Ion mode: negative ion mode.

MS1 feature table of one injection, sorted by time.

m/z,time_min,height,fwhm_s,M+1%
369.988,9.69,9.1e0,12,-
418.807,9.69,8.1e0,7,-
144.924,9.73,9.5e0,16,-
134.894,9.74,7.1e0,16,-
300.877,9.76,4.1e0,9,-
190.893,9.78,1.2e1,8,-
259.813,9.78,8.1e0,11,-
190.930,9.78,6.4e0,10,-
260.822,9.79,1.1e1,7,-
308.779,9.79,8.1e0,11,-
187.942,9.81,7.1e0,5,-
101.931,9.85,8.0e0,5,-
186.935,9.85,5.1e0,14,-
309.866,9.86,5.2e0,8,-
246.939,9.88,8.1e0,9,-
248.936,9.88,7.5e0,4,-
172.872,9.88,5.1e0,5,-
178.852,9.90,5.1e0,8,-
304.791,9.93,1.2e1,10,-
270.860,9.93,1.0e1,4,-
259.824,9.97,9.1e0,13,-
145.936,9.97,5.6e0,13,-
127.933,9.97,4.1e0,9,-
174.868,9.98,1.5e1,33,-
229.180,9.98,7.3e0,9,-
125.927,9.98,4.1e0,9,-
114.935,10.00,9.1e0,6,-
103.921,10.00,7.1e0,7,-
189.891,10.02,4.1e0,8,-
485.276,10.05,5.1e0,8,-
199.857,10.07,5.1e0,6,-
187.889,10.10,9.5e0,17,-
148.900,10.12,1.3e1,20,-
248.943,10.12,1.0e1,9,-
168.992,10.15,5.1e0,10,-
172.960,10.19,3.0e0,8,-
316.874,10.20,9.6e0,8,-
148.904,10.20,9.1e0,7,-
125.927,10.20,7.1e0,15,-
259.819,10.20,7.1e0,7,-
240.872,10.22,8.1e0,9,-
340.856,10.24,1.2e1,6,-
250.946,10.24,8.1e0,8,-
265.139,10.24,4.1e0,8,-
187.893,10.27,6.5e0,10,-
127.932,10.27,5.1e0,9,-
342.856,10.29,1.2e1,16,-
104.931,10.29,7.1e0,12,-
168.996,10.29,3.0e0,6,-
190.887,10.31,1.1e1,8,-
262.823,10.31,1.0e1,12,-
184.890,10.32,8.5e0,4,-
245.819,10.34,5.1e0,5,-
503.721,10.34,4.1e0,10,-
142.897,10.36,1.2e1,7,-
249.154,10.39,1.5e1,5,-
176.862,10.41,1.3e1,13,-
299.791,10.41,4.1e0,6,-
145.907,10.42,1.2e1,14,-
188.892,10.42,8.1e0,14,-
220.835,10.42,7.1e0,9,-
136.891,10.42,6.1e0,17,-
271.868,10.42,5.1e0,9,-
154.948,10.46,7.1e0,7,-
144.923,10.51,1.2e1,15,-
190.890,10.53,1.2e1,10,-
270.870,10.54,1.3e1,13,-
145.900,10.56,9.1e0,11,-
146.935,10.56,9.1e0,11,-
218.832,10.58,9.1e0,11,-
250.937,10.59,7.1e0,11,-
168.989,10.61,4.1e0,13,-
118.929,10.63,1.1e1,17,-
148.903,10.65,1.5e1,27,-
240.874,10.66,6.1e0,13,-
104.929,10.68,7.1e0,9,-
154.952,10.68,6.1e0,8,-
320.762,10.70,1.0e1,10,-
256.825,10.71,8.1e0,16,-
220.834,10.71,7.1e0,9,-
340.859,10.73,1.3e1,7,-
187.946,10.73,6.1e0,7,-
429.808,10.75,1.0e1,8,-
118.924,10.75,7.1e0,9,-
102.946,10.76,1.7e1,21,-
665.152,10.76,4.1e0,6,-
142.896,10.78,1.6e1,11,-
306.792,10.80,8.9e0,14,-
101.936,10.80,8.7e0,17,-
401.798,10.80,7.9e0,11,-
125.932,10.80,5.0e0,19,-
183.015,10.82,7.0e0,9,-
310.787,10.83,5.1e0,10,-
618.961,10.85,4.1e0,12,-
114.935,10.87,9.6e0,10,-
338.855,10.87,5.1e0,8,-
243.204,10.90,9.1e0,19,-
250.941,10.93,6.1e0,7,-
340.863,10.95,1.3e1,6,-
137.012,10.97,1.7e1,13,-
113.926,10.99,6.1e0,9,-
134.893,10.99,5.1e0,7,-
316.875,11.02,6.1e0,6,-
144.895,11.04,1.3e1,12,-
142.895,11.04,1.1e1,13,-
189.885,11.04,8.1e0,5,-
190.889,11.05,8.1e0,11,-
102.951,11.05,7.1e0,8,-
337.213,11.05,3.0e0,6,-
154.951,11.09,5.1e0,8,-
368.984,11.09,5.1e0,5,-
162.982,11.09,3.0e0,7,-
114.940,11.10,1.3e1,5,-
176.865,11.10,5.1e0,9,-
418.797,11.10,5.1e0,9,-
264.824,11.12,6.1e0,16,-
144.899,11.14,1.6e1,8,-
302.783,11.14,5.1e0,7,-
129.935,11.16,9.1e0,24,-
184.895,11.21,7.1e0,11,-
145.901,11.24,1.2e1,27,-
177.861,11.26,4.1e0,16,-
137.008,11.27,1.4e1,18,-
318.761,11.27,5.1e0,9,-
101.932,11.29,8.1e0,7,-
220.831,11.31,6.1e0,17,-
713.207,11.33,7.1e0,7,-
114.937,11.34,9.1e0,14,-
118.928,11.36,9.1e0,14,-
117.926,11.38,1.4e1,7,-
184.890,11.38,7.0e0,6,-
103.922,11.38,5.1e0,7,-
362.729,11.38,3.0e0,10,-
112.990,11.39,1.6e1,7,-
125.927,11.39,4.1e0,7,-
129.934,11.41,9.1e0,7,-
270.866,11.44,1.0e1,6,-
304.786,11.44,6.1e0,9,-
144.923,11.46,1.7e1,23,-
262.817,11.46,1.0e1,8,-
187.941,11.51,3.4e0,6,-
112.987,11.53,1.4e1,15,-
190.888,11.55,8.1e0,10,-
140.904,11.58,1.6e1,6,-
344.851,11.58,9.7e0,10,-
101.933,11.58,7.1e0,6,-
176.862,11.60,9.1e0,6,-
429.805,11.60,9.1e0,10,-
125.931,11.60,8.1e0,8,-
192.932,11.60,5.1e0,8,-
137.011,11.63,1.5e1,42,-
490.772,11.65,6.4e0,7,-
143.901,11.67,1.3e1,19,-
102.931,11.67,9.3e0,10,-
486.292,11.67,5.1e0,14,-
104.929,11.67,5.1e0,7,-
344.857,11.68,1.1e1,16,-
337.211,11.68,9.1e0,6,-
148.903,11.70,1.2e1,15,-
134.894,11.73,6.1e0,14,-
370.793,11.73,4.1e0,7,-
188.888,11.75,6.7e0,5,-
429.812,11.75,4.5e0,8,-
174.864,11.77,1.5e1,14,-
344.875,11.78,9.5e0,13,-
311.178,11.80,7.1e0,6,-
148.899,11.82,1.0e1,10,-
125.933,11.82,9.1e0,4,-
102.949,11.82,9.1e0,12,-
118.931,11.84,1.2e1,13,-
475.811,11.84,5.1e0,13,-
190.890,11.85,1.3e1,11,-
340.865,11.85,1.0e1,11,-
186.896,11.85,5.1e0,8,-
144.925,11.87,1.5e1,13,-
655.432,11.87,7.1e0,5,-
431.806,11.87,4.1e0,4,-
609.167,11.89,6.1e0,9,-
270.869,11.90,1.0e1,13,-
188.890,11.90,8.1e0,9,-
104.929,11.90,7.1e0,5,-
713.166,11.92,9.1e0,8,-
264.823,11.92,6.1e0,9,-
127.932,11.92,6.1e0,8,-
485.283,11.94,1.5e1,9,-
105.925,11.94,3.0e0,7,-
112.985,11.97,1.5e1,35,-
102.936,11.97,1.4e1,20,-
154.950,11.97,6.1e0,12,-
337.215,11.99,1.1e1,6,-
260.822,11.99,8.1e0,10,-
123.907,11.99,4.1e0,10,-
134.896,12.01,6.1e0,11,-
118.927,12.01,6.1e0,7,-
222.832,12.01,5.1e0,9,-
125.923,12.04,4.1e0,7,-
112.987,12.07,1.5e1,10,-
340.861,12.09,1.3e1,8,-
265.141,12.12,9.1e0,7,-
104.931,12.14,4.1e0,7,-
158.897,12.16,1.4e1,12,-
142.905,12.16,7.1e0,10,-
144.926,12.18,1.3e1,7,-
219.830,12.18,3.0e0,6,-
129.943,12.19,4.1e0,9,-
127.923,12.19,3.9e0,5,-
429.806,12.21,6.8e0,9,-
344.857,12.24,1.6e1,9,-
144.897,12.24,9.0e0,8,-
134.894,12.24,6.1e0,8,-
146.903,12.26,1.6e1,6,-
143.900,12.26,1.2e1,20,-
140.905,12.28,1.0e1,8,-
127.932,12.31,8.1e0,5,-
259.819,12.31,6.1e0,7,-
184.892,12.33,5.7e0,4,-
114.937,12.36,9.1e0,23,-
297.254,12.36,5.1e0,12,-
127.928,12.38,9.1e0,10,-
262.823,12.38,7.5e0,10,-
137.009,12.40,1.6e1,12,-
176.864,12.40,7.1e0,6,-
564.722,12.40,5.1e0,5,-
144.926,12.43,1.4e1,10,-
340.869,12.45,9.3e0,11,-
146.906,12.47,1.5e1,6,-
142.898,12.48,1.4e1,9,-
102.938,12.48,1.3e1,18,-
148.903,12.48,1.1e1,16,-
665.144,12.52,3.0e0,8,-
265.146,12.53,6.9e0,11,-
113.928,12.53,4.1e0,9,-
134.894,12.55,7.1e0,10,-
192.884,12.55,4.1e0,5,-
311.177,12.58,1.0e1,11,-
187.893,12.58,6.5e0,12,-
140.901,12.62,8.1e0,10,-
188.888,12.62,5.1e0,7,-
144.925,12.64,1.6e1,5,-
501.135,12.64,5.1e0,7,-
143.899,12.67,8.1e0,11,-
265.154,12.67,7.1e0,8,-
293.190,12.67,5.1e0,6,-
174.867,12.69,1.7e1,8,-
125.932,12.69,1.1e1,7,-
418.990,12.69,6.1e0,8,-
137.011,12.74,1.5e1,10,-
104.933,12.74,5.1e0,12,-
714.175,12.84,9.1e0,17,-
368.978,12.86,6.1e0,8,-
665.154,12.86,4.1e0,6,-
429.788,12.87,8.1e0,8,-
496.747,12.87,4.1e0,6,-
187.887,12.89,8.1e0,9,-
137.008,12.92,1.3e1,13,-
114.938,12.92,1.1e1,23,-
143.903,12.92,1.1e1,5,-
148.900,12.94,5.1e0,6,-
146.901,12.96,1.6e1,7,-
260.801,12.96,1.0e1,8,-
142.897,12.96,7.7e0,7,-
125.930,12.98,8.1e0,9,-
104.929,13.03,5.1e0,10,-
102.935,13.04,1.5e1,18,-
176.862,13.04,8.6e0,10,-
140.901,13.06,1.1e1,10,-
593.170,13.06,9.1e0,8,-
776.540,13.06,4.1e0,9,-
158.895,13.08,1.2e1,22,-
145.898,13.08,6.1e0,13,-
637.157,13.11,1.1e1,12,-
325.185,13.11,5.1e0,17,-
713.198,13.13,1.3e1,6,-
665.159,13.13,3.0e0,6,-
145.925,13.15,4.1e0,8,-
769.635,13.15,3.0e0,10,-
265.158,13.18,8.1e0,6,-
154.949,13.18,7.1e0,8,-
186.931,13.18,3.4e0,14,-
125.934,13.21,1.3e1,6,-
562.962,13.21,7.1e0,8,-
189.885,13.25,5.1e0,10,-
148.901,13.26,5.1e0,8,-
144.898,13.28,1.5e1,11,-
146.898,13.28,1.4e1,16,-
134.895,13.28,1.0e1,7,-
176.859,13.32,1.0e1,6,-
137.011,13.33,1.4e1,6,-
381.233,13.33,7.7e0,6,-
101.931,13.33,7.1e0,8,-
693.205,13.35,3.0e0,8,-
368.984,13.37,4.1e0,9,-
164.896,13.38,1.4e1,7,-
142.896,13.38,7.2e0,18,-
186.935,13.40,4.1e0,8,-
297.242,13.42,6.1e0,6,-
429.800,13.42,6.1e0,7,-
174.864,13.43,1.6e1,19,-
104.932,13.43,5.1e0,16,-
299.270,13.45,9.1e0,9,-
190.891,13.47,6.9e0,21,-
125.932,13.49,9.1e0,9,-
127.934,13.50,6.1e0,11,-
127.926,13.54,6.1e0,8,-
714.194,13.55,1.5e1,19,-
134.892,13.57,8.1e0,10,-
176.857,13.62,9.1e0,6,-
353.196,13.64,6.1e0,11,-
119.914,13.66,5.1e0,10,-
316.872,13.66,3.0e0,9,-
161.897,13.67,1.0e1,9,-
125.927,13.67,9.1e0,10,-
309.171,13.69,1.0e1,8,-
143.899,13.69,7.1e0,10,-
140.898,13.69,7.1e0,16,-
161.892,13.72,1.2e1,11,-
127.930,13.72,1.0e1,11,-
136.894,13.74,1.0e1,14,-
270.864,13.74,6.1e0,7,-
300.871,13.74,4.1e0,7,-
118.930,13.76,8.0e0,9,-
368.979,13.77,7.1e0,12,-
344.856,13.79,1.4e1,6,-
164.894,13.79,1.2e1,9,-
156.894,13.79,1.2e1,14,-
693.196,13.79,4.1e0,10,-
146.935,13.84,1.0e1,11,-
118.925,13.86,1.2e1,7,-
715.218,13.88,1.0e1,8,-
176.860,13.91,1.6e1,8,-
297.253,13.91,7.1e0,10,-
113.929,13.93,1.0e1,10,-
159.897,13.96,1.6e1,7,-
156.899,13.96,1.5e1,10,-
161.896,13.96,1.2e1,14,-
637.153,14.01,1.5e1,8,-
123.905,14.01,7.7e0,10,-
429.284,14.01,7.1e0,8,-
174.870,14.03,1.0e1,9,-
114.936,14.05,1.6e1,18,-
805.224,14.05,6.1e0,13,-
102.935,14.06,1.3e1,9,-
161.889,14.08,1.1e1,7,-
715.200,14.11,1.1e1,14,-
125.930,14.13,1.0e1,13,-
518.964,14.17,1.1e1,7,-
140.902,14.18,6.1e0,10,-
123.903,14.22,8.7e0,7,-
827.203,14.27,5.2e0,8,-
146.895,14.28,8.5e0,13,-
637.148,14.32,1.4e1,16,-
118.929,14.32,7.1e0,10,-
791.230,14.32,5.1e0,5,-
164.894,14.34,1.3e1,13,-
136.894,14.35,8.4e0,5,-
146.925,14.35,7.1e0,8,-
161.897,14.39,1.3e1,17,-
140.902,14.39,5.1e0,8,-
146.900,14.44,1.1e1,8,-
340.863,14.44,6.1e0,13,-
101.933,14.45,1.0e1,8,-
593.159,14.47,1.1e1,10,-
1001.283,14.47,5.3e0,7,-
156.896,14.49,1.5e1,28,-
293.179,14.49,1.3e1,15,-
790.236,14.51,6.1e0,15,-
145.923,14.51,4.1e0,8,-
715.178,14.52,1.1e1,9,-
125.932,14.54,1.4e1,14,-
146.903,14.56,7.4e0,10,-
637.160,14.57,1.2e1,8,-
113.929,14.57,1.2e1,30,-
182.993,14.59,1.2e1,8,-
134.895,14.59,1.1e1,18,-
136.893,14.61,9.1e0,12,-
169.876,14.62,9.1e0,16,-
297.249,14.66,1.3e1,9,-
741.179,14.68,7.1e0,9,-
129.936,14.68,5.1e0,7,-
174.865,14.69,9.1e0,14,-
102.939,14.73,5.8e0,6,-
123.902,14.74,7.1e0,11,-
134.898,14.76,1.2e1,16,-
154.942,14.76,9.2e0,8,-
159.895,14.83,1.6e1,18,-
125.931,14.83,1.5e1,33,-
113.931,14.85,1.5e1,9,-
1655.282,14.86,6.5e0,10,-
156.899,14.88,1.1e1,12,-
593.163,14.95,1.4e1,14,-
125.900,14.95,7.2e0,8,-
200.861,14.96,1.0e1,9,-
1003.283,15.00,1.2e1,11,-
791.206,15.00,9.1e0,10,-
101.935,15.02,1.2e1,20,-
805.207,15.03,1.3e1,13,-
156.896,15.05,1.4e1,8,-
123.903,15.05,1.2e1,18,-
827.183,15.07,1.2e1,9,-
924.269,15.07,7.1e0,11,-
